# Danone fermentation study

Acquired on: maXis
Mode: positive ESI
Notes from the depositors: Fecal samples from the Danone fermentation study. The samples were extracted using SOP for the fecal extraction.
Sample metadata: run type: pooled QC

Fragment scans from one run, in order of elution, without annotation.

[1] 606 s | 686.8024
peak 81.029 11 / peak 117.092 15 / peak 149.061 10 / peak 175.119 10 / peak 226.954 12 / peak 233.163 12 / peak 255.151 10 / peak 305.872 11 / peak 359.231 11 / peak 582.374 12 / peak 667.799 12 / peak 683.451 12 / peak 683.643 14 / peak 684.452 15 / peak 684.493 18 / peak 684.968 17 / peak 685.138 16 / peak 686.807 100

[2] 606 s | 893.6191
peak 87.043 11 / peak 157.120 15 / peak 302.209 7 / peak 306.207 11 / peak 319.212 10 / peak 327.230 9 / peak 337.105 16 / peak 612.927 16 / peak 738.483 9 / peak 841.236 10 / peak 841.582 10 / peak 841.923 16 / peak 842.258 16 / peak 890.604 10 / peak 891.165 15 / peak 891.637 22 / peak 892.106 9 / peak 893.616 100

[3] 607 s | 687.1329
peak 82.946 5 / peak 117.091 14 / peak 118.095 9 / peak 135.109 5 / peak 175.123 5 / peak 244.166 9 / peak 305.877 6 / peak 369.250 5 / peak 402.879 6 / peak 482.293 6 / peak 487.261 5 / peak 661.784 7 / peak 679.460 6 / peak 683.429 6 / peak 684.461 13 / peak 684.794 6 / peak 685.437 100 / peak 687.137 84

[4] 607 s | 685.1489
peak 81.030 30 / peak 87.047 23 / peak 121.030 19 / peak 134.088 21 / peak 175.132 24 / peak 215.146 53 / peak 247.155 21 / peak 337.107 21 / peak 338.110 41 / peak 365.145 28 / peak 389.247 21 / peak 429.283 24 / peak 433.279 20 / peak 447.290 30 / peak 612.905 19 / peak 681.417 23 / peak 683.435 35 / peak 685.142 100

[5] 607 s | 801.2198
peak 81.032 49 / peak 87.045 100 / peak 118.093 20 / peak 175.129 24 / peak 190.903 20 / peak 233.175 24 / peak 258.168 23 / peak 316.207 30 / peak 336.215 28 / peak 432.136 23 / peak 447.327 22 / peak 787.550 22 / peak 798.522 34 / peak 798.906 26 / peak 799.233 22 / peak 799.498 22 / peak 799.577 27 / peak 801.224 85

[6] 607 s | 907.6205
peak 115.074 12 / peak 157.122 14 / peak 365.130 14 / peak 719.493 15 / peak 840.032 13 / peak 856.077 14 / peak 884.618 31 / peak 885.121 15 / peak 887.080 12 / peak 903.088 19 / peak 903.148 21 / peak 903.639 12 / peak 904.120 30 / peak 904.619 17 / peak 904.943 13 / peak 905.144 17 / peak 905.637 28 / peak 907.607 100

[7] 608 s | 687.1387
peak 81.030 8 / peak 87.043 6 / peak 117.089 6 / peak 175.132 12 / peak 247.831 8 / peak 249.153 5 / peak 267.174 7 / peak 285.861 5 / peak 305.203 5 / peak 337.111 6 / peak 338.105 8 / peak 426.315 5 / peak 684.434 5 / peak 684.477 10 / peak 685.136 5 / peak 685.325 7 / peak 685.435 72 / peak 687.137 100

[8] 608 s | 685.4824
peak 87.045 96 / peak 99.079 53 / peak 117.090 77 / peak 157.123 57 / peak 175.132 100 / peak 186.126 64 / peak 244.168 61 / peak 247.832 45 / peak 255.155 46 / peak 286.999 46 / peak 337.104 45 / peak 343.247 57 / peak 365.139 52 / peak 496.325 45 / peak 563.372 54 / peak 679.814 65 / peak 682.459 51 / peak 683.431 77

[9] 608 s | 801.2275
peak 87.044 36 / peak 158.967 25 / peak 200.109 22 / peak 251.126 22 / peak 298.987 24 / peak 316.204 29 / peak 319.206 28 / peak 337.102 44 / peak 341.186 24 / peak 784.214 27 / peak 787.192 33 / peak 787.534 28 / peak 798.018 23 / peak 798.589 22 / peak 798.906 55 / peak 799.344 22 / peak 799.724 29 / peak 801.226 100

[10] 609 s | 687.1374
peak 99.081 4 / peak 117.089 16 / peak 175.131 11 / peak 229.148 6 / peak 233.173 5 / peak 247.826 5 / peak 314.202 4 / peak 363.916 4 / peak 371.238 4 / peak 429.286 5 / peak 447.289 6 / peak 683.936 9 / peak 684.447 11 / peak 684.495 5 / peak 684.802 6 / peak 685.152 13 / peak 685.437 51 / peak 687.140 100

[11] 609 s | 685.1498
peak 81.032 78 / peak 87.046 65 / peak 99.081 31 / peak 101.097 28 / peak 115.074 27 / peak 117.091 100 / peak 157.116 41 / peak 186.121 28 / peak 191.124 26 / peak 244.166 39 / peak 249.162 26 / peak 302.169 26 / peak 305.868 41 / peak 365.139 32 / peak 438.288 34 / peak 597.404 29 / peak 611.916 26 / peak 672.027 32

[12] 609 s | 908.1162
peak 244.163 6 / peak 264.165 6 / peak 337.104 11 / peak 379.954 6 / peak 402.209 6 / peak 499.425 6 / peak 863.573 10 / peak 864.587 11 / peak 885.105 8 / peak 888.099 6 / peak 904.123 7 / peak 904.300 6 / peak 904.619 10 / peak 905.128 13 / peak 905.634 20 / peak 906.145 16 / peak 906.611 10 / peak 908.116 100

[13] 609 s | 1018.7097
peak 87.046 7 / peak 255.079 8 / peak 314.202 6 / peak 365.136 9 / peak 457.274 8 / peak 861.631 7 / peak 964.053 7 / peak 966.933 6 / peak 995.712 6 / peak 1009.081 8 / peak 1014.723 8 / peak 1015.212 10 / peak 1015.702 21 / peak 1016.222 27 / peak 1016.376 8 / peak 1016.705 13 / peak 1016.747 11 / peak 1018.702 100

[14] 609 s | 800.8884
peak 87.043 39 / peak 117.089 19 / peak 157.128 13 / peak 243.189 9 / peak 257.170 9 / peak 337.099 12 / peak 353.906 10 / peak 422.264 8 / peak 475.295 11 / peak 501.799 8 / peak 567.376 9 / peak 683.447 9 / peak 749.176 8 / peak 789.202 11 / peak 797.062 10 / peak 798.924 12 / peak 799.237 25 / peak 800.892 100

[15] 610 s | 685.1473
peak 81.032 33 / peak 117.091 100 / peak 175.135 41 / peak 186.125 48 / peak 215.140 36 / peak 233.177 23 / peak 247.828 24 / peak 267.177 56 / peak 286.858 24 / peak 325.224 33 / peak 337.111 30 / peak 341.191 24 / peak 365.139 24 / peak 390.254 22 / peak 678.521 31 / peak 681.479 23 / peak 683.433 43 / peak 685.146 75

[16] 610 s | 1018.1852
peak 87.045 14 / peak 117.093 4 / peak 136.096 5 / peak 203.122 8 / peak 226.954 4 / peak 341.195 9 / peak 341.237 6 / peak 389.249 5 / peak 744.190 6 / peak 988.663 6 / peak 994.683 8 / peak 995.691 8 / peak 1012.960 5 / peak 1014.249 5 / peak 1015.203 21 / peak 1015.706 27 / peak 1016.240 19 / peak 1018.190 100

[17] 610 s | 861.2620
peak 99.078 7 / peak 255.155 6 / peak 305.879 6 / peak 337.107 17 / peak 467.809 7 / peak 496.324 6 / peak 525.849 6 / peak 795.550 7 / peak 802.875 14 / peak 803.536 6 / peak 822.818 6 / peak 853.562 7 / peak 857.604 10 / peak 858.582 10 / peak 858.935 17 / peak 859.269 12 / peak 859.594 16 / peak 861.260 100

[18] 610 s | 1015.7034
peak 81.032 30 / peak 87.043 55 / peak 156.097 16 / peak 233.170 17 / peak 255.155 24 / peak 299.123 20 / peak 337.126 17 / peak 365.134 33 / peak 802.882 16 / peak 860.237 19 / peak 930.612 18 / peak 994.685 40 / peak 995.168 57 / peak 996.688 17 / peak 1008.138 17 / peak 1012.222 17 / peak 1013.731 19 / peak 1015.696 100

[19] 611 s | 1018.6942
peak 87.044 17 / peak 117.092 4 / peak 203.131 3 / peak 337.100 3 / peak 338.106 5 / peak 780.702 3 / peak 988.653 4 / peak 989.163 3 / peak 994.669 4 / peak 995.190 8 / peak 1014.761 4 / peak 1015.207 27 / peak 1015.611 4 / peak 1015.700 28 / peak 1016.059 3 / peak 1016.209 29 / peak 1016.724 14 / peak 1018.696 100

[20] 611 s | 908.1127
peak 87.045 5 / peak 157.126 4 / peak 218.919 4 / peak 365.138 4 / peak 429.282 4 / peak 485.298 4 / peak 577.433 3 / peak 802.542 3 / peak 884.621 4 / peak 885.113 6 / peak 885.615 8 / peak 903.632 5 / peak 904.129 5 / peak 904.613 8 / peak 905.136 10 / peak 905.640 13 / peak 906.127 10 / peak 908.117 100

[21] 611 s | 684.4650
peak 81.031 49 / peak 117.092 100 / peak 175.135 61 / peak 186.124 62 / peak 200.122 91 / peak 203.127 43 / peak 233.173 45 / peak 266.840 36 / peak 267.176 53 / peak 302.211 41 / peak 337.104 37 / peak 364.264 38 / peak 366.140 49 / peak 621.405 50 / peak 661.449 39 / peak 679.480 48 / peak 680.717 41 / peak 681.451 44

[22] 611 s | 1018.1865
peak 87.043 7 / peak 313.198 3 / peak 337.108 5 / peak 341.207 4 / peak 687.142 3 / peak 951.674 2 / peak 966.159 2 / peak 988.673 3 / peak 994.673 4 / peak 995.198 4 / peak 1013.613 2 / peak 1013.706 4 / peak 1014.257 4 / peak 1015.091 3 / peak 1015.209 28 / peak 1015.705 29 / peak 1016.213 32 / peak 1018.186 100

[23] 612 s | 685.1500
peak 81.032 37 / peak 87.044 78 / peak 139.068 32 / peak 186.124 40 / peak 203.127 41 / peak 215.146 100 / peak 229.140 51 / peak 233.175 64 / peak 337.108 35 / peak 365.140 44 / peak 367.140 40 / peak 389.253 34 / peak 419.272 36 / peak 429.286 31 / peak 475.301 44 / peak 670.809 31 / peak 679.470 33 / peak 680.867 32

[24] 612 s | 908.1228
peak 87.045 16 / peak 157.121 6 / peak 175.139 5 / peak 226.948 6 / peak 233.171 6 / peak 337.097 5 / peak 768.857 6 / peak 855.598 6 / peak 884.621 9 / peak 885.117 21 / peak 885.607 11 / peak 904.134 6 / peak 904.607 11 / peak 905.137 21 / peak 905.277 10 / peak 905.644 20 / peak 906.138 29 / peak 908.117 100

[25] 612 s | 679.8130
peak 87.043 3 / peak 215.147 2 / peak 247.824 2 / peak 337.103 43 / peak 338.108 15 / peak 339.107 3 / peak 365.137 100 / peak 366.139 18 / peak 367.144 3 / peak 389.241 2 / peak 631.397 3 / peak 676.456 2 / peak 676.783 3 / peak 677.143 4 / peak 677.404 17

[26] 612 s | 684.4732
peak 81.032 45 / peak 87.043 100 / peak 99.079 24 / peak 117.090 91 / peak 175.132 55 / peak 186.123 30 / peak 215.143 72 / peak 229.147 24 / peak 233.170 22 / peak 244.170 25 / peak 247.828 32 / peak 287.191 22 / peak 291.218 24 / peak 331.206 25 / peak 337.100 28 / peak 366.139 29 / peak 367.134 24 / peak 684.469 71

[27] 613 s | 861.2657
peak 87.045 10 / peak 117.093 9 / peak 362.274 5 / peak 467.317 13 / peak 554.868 6 / peak 795.539 7 / peak 802.214 5 / peak 802.888 9 / peak 857.599 7 / peak 857.825 5 / peak 857.957 6 / peak 858.606 9 / peak 858.787 6 / peak 858.939 9 / peak 859.276 26 / peak 859.579 12 / peak 859.620 16 / peak 861.263 100

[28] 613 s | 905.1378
peak 196.001 15 / peak 559.521 13 / peak 795.544 14 / peak 878.594 13 / peak 879.109 13 / peak 879.618 13 / peak 884.614 26 / peak 885.125 15 / peak 900.617 19 / peak 901.291 17 / peak 901.599 99 / peak 902.037 17 / peak 902.101 100 / peak 902.614 91 / peak 903.131 59 / peak 903.279 12 / peak 903.617 35 / peak 905.135 41

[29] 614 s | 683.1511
peak 81.030 14 / peak 87.044 43 / peak 101.096 8 / peak 117.093 10 / peak 175.131 21 / peak 186.125 8 / peak 233.164 8 / peak 316.206 10 / peak 337.104 36 / peak 338.113 24 / peak 365.134 100 / peak 366.140 44 / peak 367.139 9 / peak 475.287 8 / peak 671.126 8 / peak 680.464 18 / peak 680.718 11 / peak 681.473 12

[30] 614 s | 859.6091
peak 117.090 61 / peak 131.040 41 / peak 233.165 60 / peak 267.176 44 / peak 291.205 39 / peak 467.318 45 / peak 525.366 39 / peak 612.920 37 / peak 737.516 36 / peak 795.537 38 / peak 802.529 40 / peak 803.215 52 / peak 841.891 39 / peak 855.530 42 / peak 856.603 64 / peak 857.625 80 / peak 857.966 53 / peak 859.618 100

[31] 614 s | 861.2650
peak 87.044 6 / peak 117.090 6 / peak 233.164 5 / peak 243.116 6 / peak 291.220 5 / peak 363.924 5 / peak 640.896 5 / peak 795.526 5 / peak 802.532 6 / peak 802.863 5 / peak 803.203 8 / peak 842.586 6 / peak 853.588 5 / peak 858.058 7 / peak 858.607 8 / peak 859.276 17 / peak 859.614 18 / peak 861.265 100

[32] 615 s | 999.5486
peak 337.104 100 / peak 338.105 18 / peak 339.110 3 / peak 365.131 2 / peak 685.438 17 / peak 686.437 10 / peak 995.649 3

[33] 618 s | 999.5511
peak 337.104 100 / peak 338.106 16 / peak 339.112 4 / peak 685.431 24 / peak 686.435 8 / peak 687.448 3 / peak 999.547 3

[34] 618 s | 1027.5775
peak 365.134 100 / peak 366.100 3 / peak 366.138 26 / peak 367.152 2 / peak 685.434 13 / peak 686.440 6 / peak 1025.662 5

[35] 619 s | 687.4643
peak 685.437 100 / peak 687.463 14

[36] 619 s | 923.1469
peak 247.931 12 / peak 261.139 17 / peak 565.963 14 / peak 685.444 26 / peak 789.989 17 / peak 845.622 11 / peak 860.922 12 / peak 899.972 17 / peak 918.626 11 / peak 918.949 20 / peak 919.309 64 / peak 919.639 49 / peak 919.984 33 / peak 920.167 24 / peak 920.677 28 / peak 920.833 13 / peak 921.624 29 / peak 923.143 100

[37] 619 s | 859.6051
peak 81.033 36 / peak 115.075 35 / peak 117.090 53 / peak 175.134 38 / peak 428.300 35 / peak 496.335 53 / peak 505.333 36 / peak 541.756 35 / peak 583.405 35 / peak 584.398 60 / peak 641.437 53 / peak 699.971 42 / peak 737.509 43 / peak 853.593 53 / peak 856.934 35 / peak 857.619 68 / peak 857.969 46 / peak 859.617 100

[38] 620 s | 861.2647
peak 99.081 5 / peak 157.119 7 / peak 389.248 4 / peak 447.290 5 / peak 553.373 4 / peak 621.423 4 / peak 641.451 5 / peak 642.439 4 / peak 679.468 4 / peak 795.560 4 / peak 796.558 5 / peak 803.223 7 / peak 853.584 4 / peak 854.322 4 / peak 858.592 4 / peak 859.276 18 / peak 859.615 12 / peak 861.265 100

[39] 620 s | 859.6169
peak 87.045 27 / peak 175.135 30 / peak 226.953 24 / peak 313.193 25 / peak 389.243 25 / peak 525.360 25 / peak 554.374 39 / peak 554.883 26 / peak 583.891 34 / peak 612.909 51 / peak 613.923 27 / peak 621.426 32 / peak 737.481 28 / peak 803.230 41 / peak 853.614 44 / peak 856.238 46 / peak 857.633 35 / peak 859.617 100

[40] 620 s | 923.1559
peak 261.117 26 / peak 311.302 25 / peak 337.102 67 / peak 548.911 25 / peak 685.442 66 / peak 703.455 26 / peak 841.131 28 / peak 899.971 29 / peak 903.612 30 / peak 918.969 97 / peak 919.323 74 / peak 919.639 86 / peak 919.976 31 / peak 920.168 44 / peak 920.315 55 / peak 920.662 65 / peak 920.968 40 / peak 921.613 100

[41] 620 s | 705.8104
peak 81.030 4 / peak 87.043 4 / peak 99.091 3 / peak 184.882 3 / peak 322.219 3 / peak 337.103 5 / peak 365.082 6 / peak 365.137 100 / peak 366.137 15 / peak 367.144 6 / peak 641.948 3 / peak 687.156 5 / peak 702.461 4 / peak 703.412 3 / peak 703.820 5 / peak 704.179 4 / peak 704.219 3 / peak 705.809 12

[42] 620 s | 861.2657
peak 87.044 6 / peak 273.188 4 / peak 351.224 4 / peak 467.311 4 / peak 496.335 7 / peak 525.351 5 / peak 583.395 4 / peak 613.429 5 / peak 737.512 4 / peak 817.558 5 / peak 853.596 6 / peak 857.622 4 / peak 858.627 4 / peak 858.919 4 / peak 859.280 23 / peak 859.619 22 / peak 859.724 5 / peak 861.262 100

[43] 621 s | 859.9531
peak 87.044 39 / peak 99.080 24 / peak 117.089 27 / peak 175.135 31 / peak 176.135 28 / peak 177.121 23 / peak 233.174 28 / peak 467.317 35 / peak 496.827 26 / peak 554.881 31 / peak 737.499 38 / peak 795.554 54 / peak 802.896 23 / peak 803.543 25 / peak 853.591 37 / peak 857.279 24 / peak 857.964 35 / peak 859.948 100

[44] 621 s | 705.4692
peak 133.982 4 / peak 162.975 4 / peak 175.134 4 / peak 233.179 4 / peak 244.158 3 / peak 337.103 12 / peak 363.914 4 / peak 365.071 4 / peak 365.136 100 / peak 366.140 24 / peak 416.985 3 / peak 539.348 4 / peak 686.121 5 / peak 686.813 4 / peak 687.128 5 / peak 702.424 4 / peak 703.633 5 / peak 705.469 27

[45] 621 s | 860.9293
peak 87.046 5 / peak 99.082 5 / peak 117.092 12 / peak 175.128 4 / peak 337.106 9 / peak 389.253 6 / peak 409.271 5 / peak 438.290 11 / peak 438.797 5 / peak 496.833 5 / peak 505.327 4 / peak 583.397 7 / peak 583.881 5 / peak 853.585 7 / peak 858.596 9 / peak 858.643 7 / peak 859.281 12 / peak 860.926 100

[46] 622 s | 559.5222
peak 101.074 4 / peak 137.022 3 / peak 145.083 3 / peak 177.118 3 / peak 182.896 3 / peak 203.132 3 / peak 226.950 3 / peak 233.011 3 / peak 324.948 4 / peak 349.268 3 / peak 352.901 3 / peak 458.259 4 / peak 486.311 3 / peak 515.321 3 / peak 557.375 5 / peak 557.443 6 / peak 557.542 3 / peak 559.518 100

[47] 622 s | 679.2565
peak 337.104 56 / peak 338.105 9 / peak 365.135 100 / peak 366.138 26 / peak 367.138 2 / peak 383.144 2 / peak 439.202 2 / peak 467.309 3 / peak 495.264 8 / peak 525.356 3 / peak 551.338 4 / peak 607.393 7 / peak 663.458 12 / peak 664.461 7 / peak 665.450 3 / peak 676.453 3 / peak 677.409 27

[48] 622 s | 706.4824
peak 88.048 3 / peak 99.082 3 / peak 175.128 3 / peak 204.133 3 / peak 276.853 2 / peak 315.152 3 / peak 337.105 7 / peak 365.136 100 / peak 366.135 11 / peak 397.214 3 / peak 686.799 5 / peak 687.133 4 / peak 703.612 2 / peak 703.814 4 / peak 704.154 4 / peak 704.408 3 / peak 704.486 13 / peak 706.482 32

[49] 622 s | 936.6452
peak 101.095 10 / peak 184.891 11 / peak 365.141 12 / peak 458.998 13 / peak 821.894 10 / peak 872.792 12 / peak 902.611 10 / peak 913.644 13 / peak 914.133 16 / peak 924.154 10 / peak 932.142 20 / peak 932.626 25 / peak 933.725 11 / peak 934.159 25 / peak 934.300 10 / peak 934.365 11 / peak 934.671 37 / peak 936.642 100

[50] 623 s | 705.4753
peak 81.028 3 / peak 87.042 10 / peak 115.073 3 / peak 186.125 5 / peak 200.130 4 / peak 226.953 5 / peak 257.157 4 / peak 258.164 3 / peak 316.202 3 / peak 323.198 2 / peak 337.112 3 / peak 365.137 100 / peak 366.141 15 / peak 367.150 3 / peak 583.365 3 / peak 703.513 5 / peak 703.821 8 / peak 705.470 44

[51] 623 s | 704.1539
peak 87.038 6 / peak 117.093 6 / peak 233.171 6 / peak 248.205 8 / peak 287.185 8 / peak 316.148 6 / peak 337.102 8 / peak 365.135 100 / peak 366.135 13 / peak 553.388 6 / peak 621.420 6 / peak 651.292 6 / peak 701.144 6 / peak 701.412 9 / peak 701.475 8 / peak 702.003 13 / peak 702.487 14 / peak 704.164 16

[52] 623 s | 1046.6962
peak 81.027 9 / peak 87.042 18 / peak 327.162 8 / peak 337.107 27 / peak 338.117 11 / peak 365.137 16 / peak 747.060 9 / peak 754.268 8 / peak 803.220 8 / peak 812.385 10 / peak 841.079 9 / peak 960.158 14 / peak 1023.683 13 / peak 1025.203 9 / peak 1044.215 27 / peak 1044.413 10 / peak 1044.728 45 / peak 1046.699 100

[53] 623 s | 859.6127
peak 117.087 17 / peak 272.849 13 / peak 429.277 13 / peak 438.288 26 / peak 452.372 13 / peak 525.351 19 / peak 612.408 28 / peak 641.425 27 / peak 678.582 14 / peak 737.498 26 / peak 803.225 13 / peak 853.587 14 / peak 855.577 30 / peak 855.950 23 / peak 856.618 15 / peak 857.568 13 / peak 858.048 14 / peak 859.621 100

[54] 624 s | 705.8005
peak 81.030 5 / peak 87.043 13 / peak 117.094 5 / peak 200.120 3 / peak 226.953 3 / peak 315.207 4 / peak 337.099 3 / peak 365.089 5 / peak 365.136 100 / peak 366.142 26 / peak 421.280 3 / peak 670.448 5 / peak 687.133 4 / peak 702.474 3 / peak 703.179 3 / peak 703.817 14 / peak 704.149 14 / peak 705.800 78

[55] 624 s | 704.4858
peak 81.031 5 / peak 87.043 18 / peak 137.087 4 / peak 175.134 7 / peak 227.202 5 / peak 244.165 6 / peak 306.202 5 / peak 332.900 4 / peak 337.110 5 / peak 365.097 6 / peak 365.136 100 / peak 366.144 16 / peak 383.263 5 / peak 669.868 4 / peak 681.461 4 / peak 701.984 5 / peak 702.501 4 / peak 704.477 14

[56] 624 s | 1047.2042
peak 87.043 7 / peak 99.079 5 / peak 175.135 6 / peak 200.120 5 / peak 393.218 6 / peak 633.985 5 / peak 721.462 5 / peak 755.491 5 / peak 1017.670 5 / peak 1018.207 6 / peak 1023.716 5 / peak 1024.178 5 / peak 1025.173 5 / peak 1044.199 19 / peak 1044.253 11 / peak 1044.726 20 / peak 1045.240 16 / peak 1047.203 100

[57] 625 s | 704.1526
peak 81.031 9 / peak 87.044 39 / peak 117.093 7 / peak 175.136 9 / peak 186.123 7 / peak 233.176 6 / peak 287.182 6 / peak 365.135 100 / peak 366.141 24 / peak 394.754 7 / peak 447.308 8 / peak 669.454 8 / peak 701.135 7 / peak 701.444 8 / peak 701.626 6 / peak 702.155 7 / peak 702.525 7 / peak 704.149 21

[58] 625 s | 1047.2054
peak 87.043 9 / peak 198.115 3 / peak 200.124 6 / peak 315.185 3 / peak 337.098 3 / peak 399.244 6 / peak 734.492 3 / peak 995.162 4 / peak 1023.711 6 / peak 1024.182 11 / peak 1024.714 10 / peak 1025.172 3 / peak 1043.288 4 / peak 1044.233 15 / peak 1044.734 16 / peak 1045.240 17 / peak 1045.660 4 / peak 1047.204 100

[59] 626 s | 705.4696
peak 81.032 4 / peak 87.043 8 / peak 117.090 9 / peak 175.132 5 / peak 186.121 4 / peak 200.121 13 / peak 215.146 4 / peak 229.136 4 / peak 233.173 4 / peak 244.169 3 / peak 365.137 66 / peak 366.139 18 / peak 457.281 5 / peak 476.297 5 / peak 702.505 4 / peak 703.011 4 / peak 703.822 26 / peak 705.468 100

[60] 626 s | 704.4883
peak 81.030 13 / peak 87.045 29 / peak 97.066 5 / peak 117.093 7 / peak 175.132 8 / peak 186.123 15 / peak 198.128 5 / peak 200.133 7 / peak 203.130 11 / peak 229.145 5 / peak 258.161 6 / peak 302.212 6 / peak 337.104 9 / peak 365.136 100 / peak 366.137 12 / peak 702.168 5 / peak 702.498 10 / peak 702.641 6

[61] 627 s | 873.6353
peak 87.044 6 / peak 337.108 4 / peak 559.370 3 / peak 559.521 100 / peak 560.519 35 / peak 561.530 6 / peak 795.567 4 / peak 821.547 4 / peak 850.080 4 / peak 850.591 4 / peak 867.086 3 / peak 870.042 4 / peak 870.108 4 / peak 870.596 11 / peak 870.938 4 / peak 871.100 4 / peak 871.243 7 / peak 871.638 6

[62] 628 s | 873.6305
peak 87.042 4 / peak 99.067 3 / peak 337.103 8 / peak 417.240 3 / peak 460.298 3 / peak 516.128 3 / peak 559.515 100 / peak 560.514 44 / peak 561.525 11 / peak 769.491 3 / peak 822.223 4 / peak 870.092 12 / peak 870.240 3 / peak 870.592 6 / peak 870.921 3 / peak 871.097 4 / peak 871.134 4 / peak 872.101 3

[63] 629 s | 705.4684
peak 81.032 6 / peak 87.043 24 / peak 88.047 4 / peak 117.090 14 / peak 145.088 4 / peak 157.118 4 / peak 175.132 8 / peak 200.120 5 / peak 226.954 4 / peak 255.159 4 / peak 273.186 4 / peak 365.136 61 / peak 366.140 15 / peak 429.285 4 / peak 679.466 5 / peak 702.505 6 / peak 703.815 21 / peak 705.467 100

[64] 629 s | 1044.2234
peak 87.043 44 / peak 88.047 22 / peak 99.077 20 / peak 200.118 16 / peak 203.124 23 / peak 313.202 16 / peak 389.246 17 / peak 559.523 19 / peak 805.531 15 / peak 997.682 16 / peak 1023.714 35 / peak 1023.842 16 / peak 1024.207 71 / peak 1024.693 46 / peak 1025.229 15 / peak 1041.753 42 / peak 1042.255 30 / peak 1044.225 100

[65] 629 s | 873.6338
peak 81.032 4 / peak 87.042 8 / peak 226.951 3 / peak 337.095 8 / peak 559.520 100 / peak 560.523 31 / peak 561.530 8 / peak 699.482 5 / peak 757.515 3 / peak 822.237 3 / peak 849.587 5 / peak 850.082 6 / peak 870.155 3 / peak 870.495 4 / peak 870.587 8 / peak 870.942 7 / peak 871.268 6 / peak 871.345 4

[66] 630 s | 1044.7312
peak 87.044 44 / peak 117.090 10 / peak 200.124 16 / peak 203.128 17 / peak 319.213 14 / peak 544.343 16 / peak 650.396 7 / peak 711.011 8 / peak 795.528 7 / peak 860.924 10 / peak 882.592 7 / peak 935.238 8 / peak 1024.186 21 / peak 1041.177 9 / peak 1041.741 13 / peak 1042.255 13 / peak 1042.743 9 / peak 1044.736 100

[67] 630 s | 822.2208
peak 87.045 37 / peak 200.125 18 / peak 256.163 13 / peak 258.153 22 / peak 685.435 23 / peak 686.461 20 / peak 762.118 20 / peak 786.016 14 / peak 786.534 16 / peak 802.875 17 / peak 803.583 15 / peak 816.312 15 / peak 818.587 40 / peak 819.595 18 / peak 819.899 26 / peak 820.235 43 / peak 820.560 100 / peak 822.223 89

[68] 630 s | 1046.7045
peak 87.043 8 / peak 99.080 2 / peak 145.086 2 / peak 197.120 2 / peak 203.124 2 / peak 313.191 2 / peak 337.101 3 / peak 475.287 4 / peak 592.387 3 / peak 959.624 3 / peak 1023.700 5 / peak 1024.197 8 / peak 1024.708 5 / peak 1044.104 2 / peak 1044.225 23 / peak 1044.404 3 / peak 1044.730 22 / peak 1046.706 100

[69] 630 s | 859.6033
peak 87.043 35 / peak 99.077 20 / peak 117.089 24 / peak 175.132 46 / peak 409.266 20 / peak 414.959 23 / peak 467.315 38 / peak 467.800 20 / peak 496.834 36 / peak 525.360 30 / peak 554.372 22 / peak 583.397 29 / peak 612.414 23 / peak 641.945 26 / peak 679.461 20 / peak 737.504 25 / peak 857.623 34 / peak 859.610 100

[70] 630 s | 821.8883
peak 87.045 14 / peak 167.110 7 / peak 239.160 9 / peak 337.105 9 / peak 559.515 11 / peak 560.526 10 / peak 587.553 8 / peak 706.139 8 / peak 756.940 8 / peak 781.006 8 / peak 791.533 8 / peak 802.897 9 / peak 818.571 8 / peak 819.075 8 / peak 819.250 13 / peak 819.900 9 / peak 820.239 15 / peak 821.886 100

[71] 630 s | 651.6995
peak 337.105 100 / peak 338.107 15 / peak 648.106 3 / peak 648.445 5 / peak 649.401 3 / peak 651.697 7

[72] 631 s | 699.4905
peak 81.031 93 / peak 87.045 100 / peak 228.811 34 / peak 229.139 33 / peak 233.178 33 / peak 287.182 34 / peak 316.202 49 / peak 337.110 70 / peak 389.251 33 / peak 496.311 28 / peak 496.839 27 / peak 559.524 46 / peak 560.516 58 / peak 680.969 35 / peak 695.746 54 / peak 695.992 41 / peak 696.480 44 / peak 697.649 43

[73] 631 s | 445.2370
peak 101.072 10 / peak 102.067 4 / peak 107.966 3 / peak 132.988 8 / peak 140.972 3 / peak 209.079 4 / peak 226.949 4 / peak 259.038 6 / peak 279.921 3 / peak 308.952 4 / peak 341.202 4 / peak 389.177 4 / peak 399.236 9 / peak 411.303 4 / peak 442.091 3 / peak 443.213 4 / peak 443.331 27 / peak 445.240 100

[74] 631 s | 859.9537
peak 87.043 27 / peak 117.090 37 / peak 233.176 25 / peak 380.242 52 / peak 447.290 36 / peak 496.321 28 / peak 525.344 24 / peak 525.847 27 / peak 554.377 36 / peak 563.370 35 / peak 612.919 32 / peak 641.924 28 / peak 737.502 31 / peak 795.529 24 / peak 795.569 31 / peak 853.598 53 / peak 857.621 23 / peak 859.945 100
